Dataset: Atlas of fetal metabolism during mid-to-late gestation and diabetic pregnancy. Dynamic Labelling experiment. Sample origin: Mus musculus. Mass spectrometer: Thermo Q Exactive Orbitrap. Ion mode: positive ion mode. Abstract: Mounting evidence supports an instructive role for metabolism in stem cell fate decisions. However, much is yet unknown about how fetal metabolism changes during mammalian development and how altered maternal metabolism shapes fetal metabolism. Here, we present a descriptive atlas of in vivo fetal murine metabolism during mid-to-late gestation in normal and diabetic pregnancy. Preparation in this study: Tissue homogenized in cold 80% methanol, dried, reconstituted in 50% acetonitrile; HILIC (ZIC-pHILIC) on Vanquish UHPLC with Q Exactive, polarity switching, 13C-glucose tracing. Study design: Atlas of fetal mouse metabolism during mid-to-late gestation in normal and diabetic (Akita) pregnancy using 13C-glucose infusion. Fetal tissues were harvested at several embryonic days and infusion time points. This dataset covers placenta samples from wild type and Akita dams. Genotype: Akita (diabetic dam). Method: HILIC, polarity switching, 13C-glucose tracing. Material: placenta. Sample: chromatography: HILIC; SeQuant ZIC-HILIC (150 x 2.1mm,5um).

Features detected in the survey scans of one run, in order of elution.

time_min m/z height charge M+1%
11.82 197.117 3.4e3 - -
11.88 88.112 3.1e4 - -
11.88 304.898 1.8e4 - -
11.88 212.105 1.8e4 - -
11.88 194.098 4.4e3 - -
11.88 381.879 3.8e3 - -
11.88 212.127 3.3e3 - -
11.93 218.936 6.6e3 - -
11.93 714.474 5.7e3 - -
11.93 318.938 5.3e3 - -
11.93 118.091 3.8e3 - -
11.93 317.996 3.2e3 - -
11.93 85.076 2.9e3 - -
11.99 391.959 3.3e3 - -
11.99 202.107 2.7e3 - -
12.04 292.875 3.7e3 - -
12.10 244.932 1.4e4 - -
12.10 232.165 3.6e3 - -
12.10 137.071 3.0e3 - -
12.10 268.103 2.5e3 - -
12.15 487.211 3.6e4 1 22
12.15 509.193 1.2e4 - -
12.15 406.201 6.1e3 - -
12.15 163.107 4.0e3 - -
12.15 212.164 3.2e3 - -
12.15 130.958 2.8e3 - -
12.15 249.184 2.3e3 - -
12.21 347.141 2.8e4 1 12
12.21 369.123 8.8e3 - -
12.21 322.909 8.7e3 - -
12.21 161.135 6.6e3 - -
12.21 319.160 3.9e3 - -
12.21 299.257 3.2e3 - -
12.27 140.959 7.6e3 - -
12.27 265.917 3.5e3 - -
12.27 139.086 3.0e3 - -
12.27 98.071 2.9e3 - -
12.27 224.127 2.6e3 - -
12.33 98.097 2.2e4 - -
12.33 372.215 2.0e4 - -
12.33 183.110 1.8e4 - -
12.33 116.107 1.5e4 - -
12.33 205.092 1.4e4 - -
12.33 131.089 1.4e4 - -
12.33 143.118 9.5e3 - -
12.33 278.902 9.2e3 - -
12.33 404.857 8.2e3 - -
12.33 245.084 4.5e3 - -
12.33 120.056 3.8e3 - -
12.33 172.169 2.8e3 - -
12.39 161.121 8.7e3 - -
12.39 162.125 7.9e3 - -
12.39 300.884 7.3e3 - -
12.39 378.899 5.5e3 - -
12.39 326.880 5.4e3 - -
12.44 234.917 3.6e4 - -
12.44 382.875 1.3e4 - -
12.44 252.024 7.5e3 - -
12.44 360.863 4.1e3 - -
12.44 460.821 3.6e3 - -
12.44 446.842 2.9e3 - -
12.50 76.076 3.2e3 - -
12.50 390.875 2.9e3 - -
12.55 117.102 2.5e4 - -
12.55 305.898 3.1e3 - -
12.61 366.039 5.0e4 - -
12.61 304.065 4.6e4 - -
12.61 388.021 3.0e4 - -
12.61 664.783 2.6e4 2 84
12.61 286.055 1.9e4 - -
12.61 276.070 1.8e4 - -
12.61 410.003 1.5e4 - -
12.61 335.156 7.0e3 - -
12.61 103.087 6.9e3 - -
12.61 202.068 5.6e3 - -
12.61 240.918 4.3e3 - -
12.61 140.971 3.5e3 - -
12.61 99.081 3.2e3 - -
12.61 293.933 2.9e3 - -
12.61 154.122 2.6e3 - -
12.61 314.178 2.4e3 - -
12.67 206.151 3.6e4 2 24
12.67 375.936 6.0e3 - -
12.67 378.873 5.0e3 - -
12.67 218.948 4.4e3 - -
12.67 364.864 4.2e3 - -
12.67 184.919 4.1e3 - -
12.67 375.901 3.6e3 - -
12.67 253.179 3.3e3 - -
12.67 203.052 3.1e3 - -
12.67 114.128 2.9e3 - -
12.67 225.184 2.5e3 - -
12.67 542.813 2.4e3 - -
12.73 290.883 6.7e3 - -
12.73 422.867 6.1e3 - -
12.78 84.081 7.4e4 - -
12.78 137.025 3.6e3 - -
12.84 96.064 3.9e3 - -
12.89 297.040 3.1e4 - -
12.89 112.076 3.0e4 - -
